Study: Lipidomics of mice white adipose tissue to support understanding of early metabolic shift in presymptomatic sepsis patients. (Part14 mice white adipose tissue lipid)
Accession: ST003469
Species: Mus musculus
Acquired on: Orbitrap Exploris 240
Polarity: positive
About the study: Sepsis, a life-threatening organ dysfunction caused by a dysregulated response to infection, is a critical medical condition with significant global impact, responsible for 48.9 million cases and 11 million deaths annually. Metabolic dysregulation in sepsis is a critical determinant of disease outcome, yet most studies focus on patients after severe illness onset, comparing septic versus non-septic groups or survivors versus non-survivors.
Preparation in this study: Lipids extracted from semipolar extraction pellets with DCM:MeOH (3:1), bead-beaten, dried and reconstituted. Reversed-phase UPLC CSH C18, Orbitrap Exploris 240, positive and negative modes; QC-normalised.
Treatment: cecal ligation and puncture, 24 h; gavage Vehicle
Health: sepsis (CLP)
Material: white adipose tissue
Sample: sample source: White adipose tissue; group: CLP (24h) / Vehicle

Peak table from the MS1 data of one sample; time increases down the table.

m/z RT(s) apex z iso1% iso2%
663.495 585 4.2e5 1 58 -
679.471 585 4.1e5 - - -
597.569 585 3.2e5 - - -
603.439 586 1.1e6 - - -
1076.029 586 7.5e5 1 64 -
582.554 586 3.8e5 - - -
1098.012 587 2.7e6 1 78 32
1124.973 587 9.6e5 1 61 34
648.463 587 3.2e5 - - -
726.543 588 3.1e6 - - -
769.555 588 9.5e5 - - -
632.525 588 8.1e5 - - -
796.622 588 4.1e5 - - -
753.560 588 3.2e5 - - -
1370.093 589 1.8e6 1 90 42
1105.168 589 1.0e6 1 94 51
721.551 589 5.6e5 - - -
629.195 589 3.3e5 - - -
833.087 589 1.3e6 - - -
868.654 589 6.0e5 - - -
768.554 590 2.1e6 - - -
727.547 590 1.4e6 1 29 -
829.577 590 1.2e6 1 60 -
900.571 590 9.7e5 - - -
202.653 590 9.3e5 2 24 -
927.270 590 7.8e5 - - -
1234.872 590 7.4e5 - - -
869.652 590 7.2e5 - - -
883.687 590 7.1e5 - - -
794.605 590 6.2e5 1 53 -
1214.885 590 4.7e5 - - -
1037.566 590 3.6e5 - - -
770.561 590 3.3e5 - - -
822.089 591 1.5e6 1 21 -
835.592 591 9.8e5 - - -
1104.172 591 8.4e5 - - -
720.550 591 8.3e5 - - -
647.457 591 6.7e5 - - -
1227.890 591 5.5e5 - - -
202.904 591 4.6e5 - - -
852.246 591 3.3e5 - - -
969.572 591 9.1e5 1 59 -
759.575 591 7.3e5 - - -
1276.356 591 3.4e5 - - -
227.451 591 3.2e5 - - -
770.605 592 1.3e6 1 65 -
203.086 592 1.2e6 - - -
1226.383 592 8.0e5 2 108 -
901.576 592 6.0e5 - - -
202.647 592 5.1e5 - - -
884.690 592 4.9e5 - - -
863.565 592 4.1e5 - - -
528.412 592 3.2e5 - - -
1024.508 592 3.0e5 - - -
810.729 593 1.9e6 - - -
850.563 593 1.5e6 1 46 -
830.072 593 1.3e6 - - -
810.443 593 9.1e5 - - -
814.534 593 8.6e5 1 81 -
1227.388 593 8.1e5 - - -
1260.372 593 7.1e5 2 99 -
1235.374 593 6.7e5 - - -
917.556 593 6.2e5 - - -
1027.534 593 4.8e5 - - -
1299.346 593 4.8e5 2 96 -
703.217 593 3.6e5 - - -
810.099 593 3.6e5 - - -
540.446 593 3.1e5 - - -
701.527 593 2.9e5 - - -
894.556 593 1.7e6 1 50 -
821.590 593 1.3e6 1 84 -
424.778 593 1.1e6 2 44 -
795.567 593 9.4e5 - - -
892.543 593 4.8e5 - - -
817.575 593 4.8e5 2 78 -
967.566 593 3.8e5 - - -
756.549 593 3.7e5 - - -
223.064 593 3.5e5 - - -
854.635 593 3.2e5 - - -
808.583 594 3.3e6 1 65 -
879.158 594 4.6e5 - - -
968.559 594 4.1e5 - - -
824.555 594 1.1e6 1 37 -
962.539 594 5.5e5 - - -
790.609 594 4.3e5 - - -
917.116 595 5.2e5 - - -
994.559 595 4.6e5 - - -
877.158 595 4.0e5 - - -
878.159 595 3.9e5 - - -
915.118 596 8.2e5 - - -
966.560 596 5.5e5 - - -
702.544 596 4.5e5 - - -
923.219 596 2.3e6 1 79 39
922.217 596 2.3e6 - - -
890.280 596 1.2e6 1 85 69
818.568 596 4.7e5 1 58 -
901.140 596 3.6e5 - - -
758.571 597 1.5e6 - - -
936.232 597 1.3e6 1 74 69
732.551 597 4.3e5 - - -
1397.056 597 4.3e5 1 85 -
918.117 597 4.3e5 - - -
692.524 597 3.3e5 - - -
900.141 597 3.3e5 - - -
950.247 598 1.2e6 1 78 64
916.118 598 5.5e5 - - -
858.600 598 4.0e5 - - -
899.140 598 3.0e5 - - -
371.241 599 3.6e5 1 24 -
663.495 599 3.1e5 1 37 -
1044.203 600 9.0e5 1 97 97
658.540 600 4.0e5 1 49 -
815.216 600 3.4e5 - - -
1101.266 600 3.9e5 1 97 56
1100.268 600 3.2e5 - - -
816.214 600 3.1e5 1 78 -
547.472 601 1.0e6 1 40 8
610.541 602 3.3e6 1 43 10
1151.940 602 1.9e6 1 83 38
624.557 602 1.8e6 1 48 13
285.242 602 7.6e5 1 21 -
809.655 602 5.3e5 - - -
565.482 602 4.6e5 - - -
851.253 602 3.2e5 1 83 -
337.274 602 6.0e5 1 30 -
649.436 603 3.1e5 - - -
638.572 604 4.4e5 - - -
1059.310 607 4.1e5 1 84 -
1058.311 607 3.7e5 - - -
708.512 608 9.9e5 1 49 -
738.547 608 7.1e5 - - -
1056.624 608 3.1e5 1 90 -
760.237 608 3.5e5 - - -
1012.267 608 3.0e5 - - -
1002.246 609 6.1e5 1 83 87
1373.058 609 4.7e5 - - -
761.240 609 4.1e5 - - -
750.541 610 1.6e6 1 62 16
1013.266 610 4.3e5 1 83 -
745.623 610 4.2e5 - - -
893.554 610 3.8e5 - - -
733.621 610 3.2e6 1 44 -
942.559 610 7.9e5 1 74 -
841.580 610 4.6e5 - - -
768.555 611 1.8e6 1 56 -
796.622 611 3.7e5 - - -
1232.364 612 1.1e6 - - -
748.587 613 1.2e6 - - -
564.534 613 1.1e6 - - -
946.578 613 9.2e5 - - -
1013.563 613 8.5e5 - - -
1003.531 613 6.1e5 - - -
227.449 613 5.1e5 - - -
809.084 613 2.7e6 - - -
1225.882 613 2.1e6 - - -
794.606 613 2.0e6 1 47 -
1233.364 613 1.6e6 - - -
413.279 613 1.3e6 - - -
1264.353 613 1.2e6 - - -
1240.351 613 1.1e6 1 93 60
727.547 613 1.0e6 - - -
1239.870 613 8.4e5 - - -
758.571 613 7.0e5 - - -
827.565 613 6.6e5 - - -
1191.887 614 2.2e6 - - -
876.568 614 1.4e6 - - -
1200.376 614 1.1e6 - - -
1226.379 614 9.6e5 - - -
843.587 614 8.6e5 - - -
860.697 614 5.9e5 - - -
546.526 614 5.5e5 - - -
809.637 614 5.3e5 - - -
1190.388 615 3.1e6 2 126 -
870.551 615 2.6e6 1 50 -
806.576 615 1.8e6 - - -
840.068 615 1.4e6 2 74 -
1224.376 615 1.3e6 2 190 -
203.081 615 1.0e6 - - -
1202.882 615 7.9e5 - - -
805.576 615 3.6e6 2 129 -
726.541 615 1.8e6 - - -
1201.378 615 1.7e6 1 93 -
1199.875 615 1.6e6 - - -
787.753 615 1.1e6 - - -
227.452 615 7.2e5 - - -
808.633 615 6.4e5 - - -
892.546 615 6.1e5 - - -
797.592 616 3.5e6 2 110 -
1198.374 616 2.5e6 2 120 -
945.578 616 1.5e6 - - -
1262.849 616 1.3e6 2 126 -
1232.867 616 1.2e6 - - -
1240.857 616 1.1e6 - - -
807.076 616 8.6e5 - - -
1206.857 616 7.0e5 2 182 -
810.083 616 6.3e5 - - -
203.086 617 2.1e6 - - -
877.575 617 1.2e6 - - -
799.093 617 1.1e6 - - -
809.656 617 6.3e5 - - -
